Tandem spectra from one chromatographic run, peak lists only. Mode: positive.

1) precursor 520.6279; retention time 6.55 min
102.066 : 346
124.080 : 401
131.070 : 45
133.085 : 999
134.088 : 62
146.093 : 208
155.098 : 386
168.106 : 112
175.097 : 48
177.112 : 722
190.119 : 52
199.125 : 341
221.138 : 392
243.152 : 177
265.165 : 185
309.192 : 46
517.219 : 55

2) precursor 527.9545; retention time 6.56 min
102.066 : 306
111.072 : 54
117.091 : 76
124.080 : 354
131.069 : 51
133.085 : 999
144.076 : 412
146.093 : 271
155.098 : 336
166.090 : 494
168.108 : 95
177.112 : 649
178.114 : 64
188.103 : 347
199.125 : 222
210.117 : 290
221.139 : 276
232.129 : 150
243.150 : 146
254.143 : 191
265.164 : 142
276.156 : 93
287.167 : 58
298.169 : 49
301.845 : 52
309.192 : 59
352.151 : 57
449.190 : 82

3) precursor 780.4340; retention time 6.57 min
102.065 : 139
111.072 : 42
113.059 : 47
117.091 : 50
124.081 : 137
133.086 : 999
134.089 : 81
144.075 : 58
146.096 : 128
155.098 : 194
168.106 : 66
177.112 : 554
178.114 : 50
190.120 : 159
199.127 : 237
221.139 : 357
243.151 : 176
265.165 : 161
287.178 : 47
309.194 : 97
353.214 : 40
449.191 : 140
467.203 : 132
489.182 : 139
490.183 : 70
780.441 : 200

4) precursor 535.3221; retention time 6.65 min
102.066 : 303
124.079 : 228
131.070 : 77
133.086 : 999
144.075 : 153
146.093 : 324
155.099 : 296
166.088 : 128
168.107 : 92
175.095 : 67
177.113 : 565
199.125 : 258
210.116 : 61
221.138 : 565
232.130 : 84
243.150 : 148
251.048 : 68
265.165 : 163
337.173 : 66
402.137 : 60
449.190 : 91
467.200 : 59
468.210 : 58
473.154 : 127
521.122 : 81
532.624 : 67
532.931 : 57
533.288 : 68

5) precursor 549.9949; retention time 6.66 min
102.067 : 347
124.080 : 314
131.069 : 75
133.085 : 999
144.076 : 45
146.093 : 191
155.099 : 355
168.108 : 110
175.097 : 51
177.112 : 580
190.119 : 49
199.126 : 325
221.139 : 406
243.152 : 175
265.165 : 152
309.191 : 58

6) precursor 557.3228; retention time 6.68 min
102.067 : 247
103.038 : 61
117.090 : 54
124.080 : 374
133.085 : 999
144.076 : 353
145.072 : 60
146.094 : 167
151.069 : 54
155.099 : 304
166.089 : 308
168.106 : 115
173.080 : 65
177.111 : 555
188.103 : 287
199.125 : 221
201.111 : 53
210.118 : 168
211.112 : 64
221.138 : 239
232.129 : 93
243.151 : 125
254.142 : 86
265.166 : 108
282.108 : 63
309.189 : 64
555.542 : 53
557.315 : 289

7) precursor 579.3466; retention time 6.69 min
102.066 : 331
117.090 : 51
124.080 : 312
131.070 : 61
133.085 : 999
134.089 : 52
144.076 : 57
146.093 : 243
155.099 : 497
166.090 : 58
168.106 : 110
175.096 : 47
177.112 : 789
178.115 : 47
190.120 : 45
199.125 : 327
221.139 : 423
243.151 : 258
265.164 : 225
287.178 : 58
303.099 : 40
309.190 : 72
579.346 : 48

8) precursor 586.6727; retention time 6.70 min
102.066 : 303
117.091 : 93
124.080 : 266
131.069 : 64
133.085 : 999
134.089 : 66
144.076 : 450
146.093 : 184
155.098 : 220
166.090 : 582
168.107 : 95
177.112 : 838
188.103 : 426
199.125 : 191
210.116 : 245
221.138 : 323
232.129 : 244
243.151 : 137
254.143 : 194
257.817 : 85
265.164 : 110
276.157 : 138
287.169 : 92
298.169 : 62
301.843 : 64
303.099 : 129
309.190 : 67
585.015 : 62

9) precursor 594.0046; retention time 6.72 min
102.066 : 304
111.071 : 52
117.090 : 69
124.080 : 326
131.070 : 53
133.085 : 999
134.089 : 54
144.076 : 91
146.093 : 208
155.098 : 375
166.090 : 86
168.107 : 128
175.096 : 46
177.112 : 670
188.104 : 86
190.119 : 43
199.125 : 269
210.116 : 45
221.139 : 339
232.129 : 52
243.152 : 195
254.143 : 43
265.165 : 150
309.191 : 57

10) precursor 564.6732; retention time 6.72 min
102.066 : 537
103.038 : 58
117.090 : 119
124.079 : 472
131.070 : 81
133.085 : 999
144.076 : 85
145.073 : 91
146.093 : 241
155.100 : 498
157.064 : 66
166.089 : 75
168.109 : 123
175.095 : 117
177.113 : 746
189.101 : 59
190.118 : 83
199.125 : 476
210.116 : 100
221.138 : 519
232.130 : 71
243.150 : 121
265.164 : 267
282.110 : 286
283.111 : 80
287.127 : 238
309.192 : 76
551.208 : 111

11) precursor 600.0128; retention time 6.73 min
102.067 : 220
117.091 : 96
124.080 : 327
131.070 : 79
133.085 : 999
134.087 : 75
144.076 : 441
146.093 : 157
155.098 : 192
166.090 : 484
168.107 : 130
177.112 : 677
178.115 : 60
188.103 : 386
190.119 : 56
199.125 : 241
210.116 : 230
221.138 : 306
232.129 : 246
243.151 : 172
254.143 : 177
265.164 : 128
276.155 : 148
287.169 : 58
301.845 : 68
309.190 : 62
331.194 : 81
600.020 : 77

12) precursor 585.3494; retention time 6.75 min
102.067 : 260
124.080 : 353
133.085 : 962
134.088 : 105
144.077 : 313
145.072 : 115
146.094 : 320
155.098 : 182
166.091 : 316
168.107 : 166
177.112 : 546
178.116 : 103
188.104 : 257
199.123 : 288
210.116 : 248
211.113 : 199
221.138 : 294
232.129 : 207
243.149 : 121
254.145 : 101
265.164 : 268
303.098 : 502
325.175 : 135
326.157 : 999
413.276 : 241
413.782 : 107
435.774 : 107
507.279 : 146

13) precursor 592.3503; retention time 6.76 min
102.066 : 245
117.089 : 49
124.080 : 371
133.085 : 999
134.090 : 42
146.093 : 183
155.099 : 442
168.106 : 104
175.096 : 51
177.112 : 689
188.103 : 45
190.120 : 67
199.125 : 380
212.134 : 46
221.138 : 394
243.151 : 201
265.165 : 190
287.176 : 59
309.191 : 87
326.157 : 765
327.161 : 118

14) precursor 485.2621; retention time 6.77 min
102.066 : 337
124.080 : 252
131.049 : 143
133.085 : 999
134.028 : 330
134.088 : 122
138.030 : 123
139.050 : 80
144.077 : 772
146.093 : 130
147.041 : 75
159.097 : 84
160.045 : 133
166.091 : 352
175.086 : 92
177.111 : 340
184.057 : 103
188.103 : 351
210.115 : 75
221.141 : 111
229.059 : 80
232.129 : 143
233.070 : 114
263.103 : 132
267.091 : 84
272.126 : 80
287.123 : 74
485.256 : 100

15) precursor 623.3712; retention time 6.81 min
102.066 : 259
117.090 : 60
124.080 : 338
131.070 : 80
133.085 : 999
134.089 : 61
146.093 : 240
155.099 : 437
166.090 : 75
168.107 : 87
177.112 : 691
190.121 : 48
199.125 : 287
221.092 : 59
221.139 : 391
243.152 : 175
265.165 : 218
287.179 : 52
309.192 : 63
353.218 : 42
359.087 : 76
359.148 : 49
492.320 : 52
608.222 : 72

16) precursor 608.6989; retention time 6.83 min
102.066 : 331
117.090 : 93
123.060 : 97
124.079 : 234
133.085 : 999
134.089 : 84
144.076 : 128
146.093 : 283
155.099 : 446
167.087 : 151
168.106 : 149
175.093 : 76
177.113 : 391
188.101 : 150
199.124 : 267
221.138 : 407
232.129 : 86
243.151 : 211
265.165 : 250
279.841 : 68
287.178 : 102
304.174 : 61
309.193 : 73
326.159 : 76
331.200 : 65
348.137 : 84
510.272 : 112
606.333 : 102

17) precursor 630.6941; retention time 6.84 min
102.066 : 322
103.039 : 168
117.089 : 108
124.079 : 421
131.070 : 149
133.085 : 999
134.091 : 118
144.076 : 418
146.095 : 379
155.099 : 375
166.090 : 325
168.106 : 188
177.113 : 707
188.103 : 381
199.126 : 182
210.116 : 124
221.093 : 145
221.138 : 246
232.129 : 231
243.152 : 145
254.143 : 214
265.165 : 188
276.155 : 275
326.156 : 154
359.086 : 260
608.228 : 125
628.241 : 107
630.688 : 207

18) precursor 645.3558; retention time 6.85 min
102.066 : 187
117.090 : 150
124.081 : 267
131.069 : 58
133.085 : 999
134.089 : 63
144.076 : 366
146.092 : 205
155.099 : 154
166.090 : 354
168.107 : 117
175.095 : 61
177.112 : 740
188.104 : 366
190.120 : 88
199.126 : 264
210.116 : 196
221.139 : 262
232.130 : 301
243.151 : 189
254.144 : 179
265.165 : 210
276.155 : 100
298.169 : 66
309.190 : 87
331.195 : 72
471.173 : 63
645.364 : 359

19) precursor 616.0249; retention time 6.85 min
102.066 : 223
117.090 : 164
124.079 : 332
131.069 : 176
133.085 : 999
146.094 : 127
155.098 : 220
156.080 : 99
166.091 : 170
167.087 : 145
177.112 : 437
188.102 : 74
211.112 : 77
221.136 : 204
232.132 : 115
239.118 : 93
254.143 : 131
261.161 : 90
265.164 : 84
294.828 : 84
372.144 : 120
392.253 : 136
449.190 : 342
468.162 : 90
473.152 : 78
503.110 : 155
506.283 : 84
510.523 : 89

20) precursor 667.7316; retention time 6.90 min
102.066 : 200
111.071 : 43
117.090 : 104
124.080 : 273
131.070 : 59
133.085 : 999
146.093 : 287
155.099 : 440
166.089 : 43
168.108 : 97
175.097 : 58
177.112 : 658
188.103 : 50
190.120 : 58
199.126 : 424
210.117 : 46
221.138 : 344
232.130 : 96
243.151 : 210
261.159 : 46
265.164 : 240
287.174 : 46
309.190 : 82
392.253 : 80
449.195 : 51
468.164 : 44

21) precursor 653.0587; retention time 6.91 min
102.065 : 119
117.090 : 128
124.079 : 327
133.085 : 999
146.092 : 189
155.070 : 56
155.098 : 426
168.107 : 77
177.113 : 601
190.121 : 103
199.125 : 254
210.118 : 78
211.111 : 66
221.139 : 190
232.131 : 97
243.149 : 199
261.160 : 69
265.164 : 254
390.156 : 92
392.254 : 271
393.251 : 59
397.252 : 52
447.654 : 161
449.192 : 124
503.106 : 56
543.290 : 83
650.038 : 67
650.386 : 69

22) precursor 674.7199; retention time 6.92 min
102.067 : 214
117.089 : 161
124.080 : 327
133.085 : 999
134.089 : 96
144.075 : 405
145.070 : 79
146.094 : 234
155.099 : 210
166.090 : 227
168.109 : 118
175.096 : 86
177.112 : 536
188.101 : 137
199.125 : 295
210.116 : 199
221.140 : 420
232.131 : 184
243.151 : 194
261.160 : 211
265.166 : 164
298.170 : 106
392.255 : 169
393.258 : 136
412.137 : 151
449.195 : 78
468.666 : 100
471.171 : 82

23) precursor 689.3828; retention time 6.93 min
102.066 : 248
113.059 : 69
117.090 : 112
124.079 : 220
133.085 : 999
144.075 : 295
146.093 : 177
155.098 : 168
166.089 : 363
175.096 : 85
177.112 : 570
188.103 : 366
199.127 : 137
210.115 : 152
221.137 : 285
222.142 : 73
232.130 : 169
243.151 : 158
254.142 : 175
265.165 : 162
276.156 : 65
287.172 : 96
301.841 : 69
309.188 : 74
320.182 : 87
412.136 : 77
686.422 : 66
689.388 : 279

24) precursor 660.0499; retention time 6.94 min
102.066 : 276
124.080 : 231
133.086 : 999
144.076 : 148
146.092 : 353
155.100 : 182
157.090 : 128
167.086 : 194
168.108 : 134
177.112 : 622
188.102 : 201
189.103 : 126
199.126 : 261
210.116 : 160
232.131 : 138
233.166 : 144
243.151 : 367
254.142 : 136
261.160 : 278
265.165 : 152
339.190 : 124
346.203 : 296
381.102 : 128
392.255 : 205
441.295 : 170
449.195 : 241
607.396 : 132
657.378 : 156

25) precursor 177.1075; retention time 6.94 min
95.066 : 134
97.073 : 169
101.002 : 999
102.997 : 234
103.053 : 268
106.998 : 353
108.080 : 134
109.027 : 159
115.058 : 124
116.061 : 154
119.989 : 154
121.078 : 154
122.069 : 129
122.095 : 174
125.070 : 273
128.061 : 522
129.068 : 542
130.064 : 229
132.101 : 189
133.089 : 124
134.085 : 124
134.961 : 139
138.963 : 124
138.997 : 134
140.075 : 154
147.939 : 119
155.063 : 313
157.061 : 273

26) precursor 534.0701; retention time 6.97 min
102.066 : 476
111.072 : 44
117.090 : 52
124.080 : 463
131.069 : 63
133.085 : 999
134.088 : 51
144.076 : 77
146.093 : 347
155.099 : 408
166.090 : 69
168.107 : 164
175.097 : 54
177.112 : 706
188.103 : 43
190.120 : 62
199.125 : 271
212.134 : 41
221.138 : 395
243.152 : 153
265.165 : 130
285.188 : 42
309.192 : 45

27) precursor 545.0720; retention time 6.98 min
102.066 : 404
111.072 : 44
117.090 : 51
124.080 : 468
131.069 : 56
133.085 : 999
134.089 : 50
144.076 : 76
146.093 : 304
155.098 : 370
166.090 : 88
168.107 : 159
177.112 : 589
188.103 : 83
190.120 : 70
199.125 : 274
210.116 : 45
221.138 : 321
232.129 : 44
243.152 : 141
265.165 : 139
309.191 : 47

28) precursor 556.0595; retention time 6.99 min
102.066 : 388
111.072 : 43
117.090 : 55
124.080 : 414
131.069 : 64
133.085 : 999
134.088 : 44
144.077 : 94
146.093 : 317
155.099 : 380
166.089 : 120
168.107 : 125
177.112 : 653
188.103 : 70
190.120 : 46
199.125 : 256
210.117 : 53
221.139 : 324
243.152 : 134
254.143 : 42
265.165 : 141
309.191 : 63
556.058 : 56

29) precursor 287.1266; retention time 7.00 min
95.058 : 210
95.085 : 420
105.069 : 260
107.084 : 187
109.989 : 401
114.090 : 278
117.069 : 488
120.080 : 283
128.060 : 329
129.067 : 169
131.051 : 442
134.958 : 201
143.086 : 301
152.945 : 210
153.066 : 187
158.988 : 274
193.092 : 242
211.142 : 543
212.149 : 192
225.036 : 187
225.094 : 488
238.089 : 178
243.046 : 205
269.066 : 182
272.030 : 192
284.092 : 196
285.075 : 173
287.129 : 999

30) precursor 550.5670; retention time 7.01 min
102.066 : 320
117.090 : 82
124.080 : 463
131.070 : 55
133.085 : 999
144.076 : 189
146.094 : 285
155.099 : 335
166.091 : 209
168.106 : 135
177.112 : 668
178.115 : 53
188.103 : 162
190.120 : 84
199.125 : 227
210.117 : 90
212.134 : 56
221.139 : 323
232.129 : 114
243.151 : 182
254.141 : 80
265.166 : 85
276.157 : 51
279.839 : 47
287.130 : 148
287.168 : 62
301.842 : 43
309.191 : 57

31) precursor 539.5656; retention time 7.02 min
102.066 : 410
124.080 : 480
133.060 : 74
133.085 : 999
144.077 : 250
146.093 : 426
155.099 : 374
160.047 : 67
166.091 : 196
168.108 : 246
177.113 : 819
178.116 : 58
188.105 : 169
190.121 : 156
199.125 : 293
210.116 : 80
212.132 : 71
221.139 : 488
232.129 : 86
243.152 : 178
257.818 : 65
265.163 : 151
276.158 : 72
317.205 : 67
339.191 : 65
379.246 : 112
474.460 : 102
537.297 : 146

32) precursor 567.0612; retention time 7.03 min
102.066 : 427
111.072 : 42
117.090 : 55
124.080 : 409
131.069 : 66
133.085 : 999
134.089 : 48
144.076 : 72
146.093 : 323
155.099 : 369
166.090 : 70
168.107 : 146
177.112 : 679
188.103 : 66
190.120 : 99
199.126 : 277
210.116 : 54
221.138 : 357
243.152 : 153
265.164 : 150
279.840 : 43
309.191 : 60
565.370 : 43

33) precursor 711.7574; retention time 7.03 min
133.085 : 77
177.113 : 64
263.177 : 56
317.206 : 43
367.079 : 999
368.082 : 165
394.270 : 167

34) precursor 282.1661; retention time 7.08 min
105.033 : 52
115.054 : 94
120.081 : 47
142.040 : 84
190.077 : 60
191.085 : 635
192.093 : 999
193.097 : 160
202.077 : 226
203.085 : 252
204.092 : 119
205.100 : 182
219.079 : 94
220.088 : 957
221.091 : 212
235.115 : 71

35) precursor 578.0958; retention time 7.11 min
102.067 : 411
111.072 : 71
117.090 : 150
124.080 : 633
133.086 : 999
134.025 : 59
134.089 : 79
144.075 : 147
146.093 : 376
155.098 : 408
166.091 : 195
168.107 : 161
175.096 : 92
177.113 : 746
184.084 : 71
188.102 : 145
190.120 : 101
199.126 : 325
212.133 : 52
221.139 : 422
232.129 : 80
243.150 : 165
254.141 : 68
265.165 : 212
287.173 : 61
303.094 : 52
309.192 : 89
418.187 : 55

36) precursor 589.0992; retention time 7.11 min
102.066 : 316
117.091 : 80
124.080 : 468
131.068 : 48
133.085 : 999
134.089 : 68
144.076 : 123
146.093 : 362
155.099 : 359
166.089 : 50
168.106 : 172
175.097 : 79
177.112 : 769
178.116 : 49
188.103 : 72
190.120 : 109
199.125 : 212
210.115 : 58
219.122 : 49
221.138 : 368
243.151 : 144
265.164 : 185
309.191 : 108

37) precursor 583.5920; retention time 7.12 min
102.067 : 460
117.090 : 100
124.080 : 343
131.070 : 129
133.086 : 999
144.076 : 263
146.092 : 454
155.098 : 359
166.090 : 135
168.108 : 116
175.096 : 111
177.112 : 831
188.104 : 108
190.120 : 109
199.126 : 243
202.116 : 99
210.116 : 169
212.132 : 92
221.117 : 76
221.139 : 281
232.128 : 123
265.163 : 177
276.151 : 81
279.819 : 96
287.177 : 81
303.098 : 493
581.661 : 124
581.818 : 226

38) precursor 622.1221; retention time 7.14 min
102.066 : 414
117.090 : 92
124.080 : 492
131.070 : 66
133.085 : 999
134.089 : 49
144.076 : 113
146.093 : 328
155.099 : 413
166.090 : 137
168.107 : 160
175.097 : 59
177.112 : 707
188.103 : 73
190.120 : 102
199.125 : 335
210.117 : 53
212.133 : 69
221.138 : 371
232.129 : 63
243.152 : 226
265.165 : 183
279.840 : 46
287.178 : 52
309.190 : 84
353.215 : 42

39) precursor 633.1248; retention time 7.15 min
102.066 : 379
117.090 : 82
124.080 : 422
131.069 : 73
133.085 : 999
134.089 : 66
144.076 : 111
146.093 : 350
155.098 : 368
166.090 : 134
168.107 : 177
175.097 : 53
177.112 : 714
188.103 : 114
190.120 : 93
199.125 : 262
210.117 : 81
221.138 : 355
232.130 : 77
243.151 : 177
254.143 : 68
265.165 : 158
287.176 : 46
309.191 : 63
353.063 : 67

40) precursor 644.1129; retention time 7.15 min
102.066 : 352
117.090 : 96
124.080 : 424
131.070 : 53
133.085 : 999
134.088 : 55
144.076 : 167
146.093 : 312
155.098 : 283
166.090 : 156
168.107 : 159
175.097 : 58
177.112 : 655
188.103 : 154
190.119 : 87
199.125 : 242
210.115 : 125
212.133 : 50
221.138 : 397
232.129 : 102
243.152 : 158
254.142 : 82
265.164 : 170
276.155 : 52
287.176 : 47
309.190 : 71
644.110 : 136

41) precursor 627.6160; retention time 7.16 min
102.066 : 354
117.090 : 99
124.080 : 416
133.085 : 999
144.076 : 178
146.092 : 220
155.098 : 324
166.090 : 180
168.107 : 143
175.096 : 65
177.112 : 661
188.103 : 136
190.120 : 104
199.125 : 262
210.116 : 124
221.138 : 359
232.129 : 104
243.152 : 139
254.143 : 72
265.165 : 183
276.154 : 82
287.175 : 56
297.150 : 222
309.190 : 66
353.064 : 55

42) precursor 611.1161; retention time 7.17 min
102.066 : 412
117.090 : 137
124.080 : 445
133.085 : 999
144.076 : 141
146.092 : 232
149.085 : 48
155.098 : 390
166.090 : 178
168.106 : 197
175.096 : 76
177.112 : 568
178.114 : 56
188.103 : 138
190.119 : 106
199.125 : 242
210.116 : 50
212.132 : 65
221.138 : 333
232.128 : 65
243.151 : 134
254.142 : 68
265.164 : 142
279.840 : 59
287.173 : 59
297.147 : 56
298.166 : 51
309.191 : 77

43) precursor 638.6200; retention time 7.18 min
102.066 : 358
117.090 : 98
124.080 : 386
131.069 : 70
133.085 : 999
134.090 : 55
144.077 : 188
146.094 : 266
155.099 : 251
166.090 : 245
168.107 : 169
177.112 : 595
188.103 : 184
190.120 : 109
199.125 : 202
210.117 : 107
212.135 : 42
221.139 : 288
232.130 : 135
243.151 : 148
254.143 : 93
265.165 : 119
276.157 : 60
287.173 : 50
309.190 : 78

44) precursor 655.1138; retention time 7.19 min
102.066 : 303
117.090 : 97
124.080 : 346
131.070 : 62
133.085 : 999
134.088 : 44
144.076 : 100
146.093 : 277
155.099 : 322
166.090 : 119
168.107 : 150
175.097 : 63
177.112 : 603
188.103 : 101
190.120 : 74
199.125 : 235
210.116 : 87
212.133 : 49
221.138 : 344
232.129 : 76
243.151 : 178
254.143 : 63
265.165 : 158
276.157 : 40
279.841 : 43
309.191 : 70
353.216 : 58
655.118 : 59

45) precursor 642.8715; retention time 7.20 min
102.066 : 337
117.091 : 61
124.080 : 443
131.069 : 87
133.085 : 999
134.089 : 50
144.077 : 55
146.093 : 333
155.099 : 362
166.090 : 100
168.107 : 176
177.112 : 654
178.116 : 79
188.103 : 61
190.120 : 79
199.125 : 267
210.118 : 54
221.139 : 320
243.152 : 141
265.164 : 186
287.178 : 42
309.191 : 83
353.217 : 47

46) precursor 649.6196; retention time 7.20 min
102.066 : 313
117.090 : 106
124.080 : 431
131.069 : 54
133.085 : 999
134.088 : 66
144.076 : 148
146.093 : 300
155.098 : 284
166.090 : 177
168.107 : 154
175.097 : 56
177.112 : 654
188.103 : 167
190.120 : 126
199.125 : 325
210.116 : 125
212.133 : 70
221.139 : 347
232.130 : 104
243.152 : 215
254.143 : 103
265.164 : 136
276.155 : 45
287.173 : 44
301.843 : 44
309.191 : 70
339.048 : 113

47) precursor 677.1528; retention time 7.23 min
102.066 : 346
113.058 : 41
117.091 : 88
124.080 : 416
131.070 : 58
133.085 : 999
134.089 : 51
144.076 : 133
146.093 : 336
155.098 : 326
166.090 : 127
168.107 : 220
175.097 : 64
177.112 : 679
188.103 : 108
190.120 : 93
199.125 : 234
210.116 : 81
212.133 : 65
221.139 : 371
232.130 : 54
235.792 : 54
243.151 : 223
254.142 : 69
265.165 : 172
276.157 : 41
309.191 : 82
353.216 : 45

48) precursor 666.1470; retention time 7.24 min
102.066 : 324
117.090 : 89
124.080 : 392
131.070 : 75
133.085 : 999
134.088 : 53
144.076 : 125
146.093 : 273
155.099 : 286
166.090 : 70
168.107 : 187
175.095 : 70
177.112 : 713
178.115 : 61
188.103 : 111
190.120 : 84
199.125 : 344
210.116 : 79
219.122 : 50
221.138 : 411
232.128 : 45
243.152 : 178
265.164 : 136
279.840 : 48
287.177 : 44
309.191 : 80
397.241 : 45
663.454 : 53

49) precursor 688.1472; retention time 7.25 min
102.066 : 352
111.071 : 56
117.090 : 153
124.080 : 407
131.069 : 57
133.085 : 999
134.088 : 75
144.076 : 133
146.093 : 316
155.098 : 366
166.090 : 219
168.107 : 208
175.096 : 73
177.112 : 709
188.102 : 131
190.120 : 118
199.125 : 295
210.117 : 111
212.133 : 70
221.138 : 450
232.130 : 126
243.152 : 217
254.142 : 86
265.165 : 210
276.155 : 60
287.175 : 64
309.192 : 85
688.139 : 73

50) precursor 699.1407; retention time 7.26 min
102.066 : 335
117.090 : 126
124.080 : 434
131.070 : 69
133.085 : 999
134.089 : 63
144.076 : 153
146.093 : 294
155.099 : 339
166.090 : 182
168.107 : 170
175.097 : 52
177.112 : 694
178.116 : 67
188.103 : 148
190.120 : 95
199.125 : 233
210.116 : 106
212.133 : 47
221.138 : 383
232.129 : 70
243.152 : 152
254.143 : 65
265.164 : 190
276.156 : 51
287.177 : 59
309.190 : 92
699.142 : 116

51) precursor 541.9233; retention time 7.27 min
102.066 : 427
111.072 : 49
117.091 : 48
124.080 : 528
133.085 : 999
134.089 : 46
144.076 : 80
146.093 : 379
155.098 : 344
166.091 : 107
168.107 : 124
177.112 : 575
188.103 : 73
190.119 : 75
199.125 : 183
210.116 : 68
212.133 : 43
221.139 : 266
232.129 : 58
243.151 : 130
254.142 : 61
265.165 : 121
309.190 : 56

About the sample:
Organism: Photorhabdus or Xenorhabdus
Acquired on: impact
Preparation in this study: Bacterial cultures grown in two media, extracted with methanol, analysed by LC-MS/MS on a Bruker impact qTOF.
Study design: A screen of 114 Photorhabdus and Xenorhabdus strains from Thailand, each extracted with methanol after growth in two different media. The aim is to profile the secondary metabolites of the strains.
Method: Bruker impact qTOF LC-MS/MS
Extract: methanol
Material: bacterial culture extract
Project: PhotoXeno Thai screen
Keywords: Thailand, Bacteria, Xenorhabdus, Photorhabdus
Repository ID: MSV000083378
